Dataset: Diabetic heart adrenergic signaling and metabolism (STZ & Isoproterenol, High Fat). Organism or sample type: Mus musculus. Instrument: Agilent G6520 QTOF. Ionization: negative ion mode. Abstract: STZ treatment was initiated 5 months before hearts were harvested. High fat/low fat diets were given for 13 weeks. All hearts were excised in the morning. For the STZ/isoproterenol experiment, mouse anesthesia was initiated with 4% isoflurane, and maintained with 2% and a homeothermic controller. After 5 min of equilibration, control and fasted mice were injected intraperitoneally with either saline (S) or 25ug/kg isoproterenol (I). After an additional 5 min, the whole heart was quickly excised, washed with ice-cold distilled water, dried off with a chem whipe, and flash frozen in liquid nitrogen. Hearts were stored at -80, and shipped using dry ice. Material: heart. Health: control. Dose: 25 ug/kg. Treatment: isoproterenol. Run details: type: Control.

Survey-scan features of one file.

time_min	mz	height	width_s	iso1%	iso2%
10.28	360.108	1.5e3	12	-	-
10.28	445.232	1.2e3	12	-	-
10.28	252.820	1.1e3	22	-	-
10.29	912.534	2.3e3	35	40	-
10.29	820.449	2.0e3	35	-	-
10.29	774.506	8.5e2	33	-	-
10.31	443.238	2.1e3	19	-	-
10.31	215.025	2.1e3	12	-	-
10.31	367.226	1.2e3	27	-	-
10.31	271.989	9.5e2	12	-	-
10.32	152.875	4.3e3	25	-	-
10.32	208.923	2.1e3	15	-	-
10.32	558.573	1.0e3	15	-	-
10.34	249.026	1.4e3	18	-	-
10.34	703.477	1.1e3	25	-	-
10.34	1001.435	1.0e3	27	-	-
10.34	345.078	9.9e2	23	-	-
10.34	930.490	8.9e2	31	52	-
10.34	1003.431	8.9e2	22	-	-
10.34	343.198	8.3e2	10	-	-
10.34	209.015	8.1e2	12	-	-
10.36	944.479	1.9e3	30	-	-
10.36	136.885	1.7e3	37	-	-
10.36	154.871	1.6e3	23	-	-
10.36	703.470	1.2e3	11	-	-
10.36	212.827	9.9e2	17	-	-
10.36	266.988	9.6e2	8	-	-
10.36	251.091	9.4e2	17	-	-
10.36	163.015	9.1e2	10	-	-
10.36	231.121	8.7e2	21	-	-
10.37	326.745	1.9e3	16	-	-
10.37	818.539	1.8e3	96	-	-
10.37	135.023	1.5e3	14	-	-
10.37	959.941	1.4e3	54	-	-
10.37	232.913	1.4e3	21	-	-
10.37	367.230	1.3e3	7	-	-
10.37	446.653	1.2e3	17	-	-
10.37	987.448	1.1e3	18	-	-
10.37	872.534	1.1e3	42	-	-
10.37	386.699	9.8e2	16	-	-
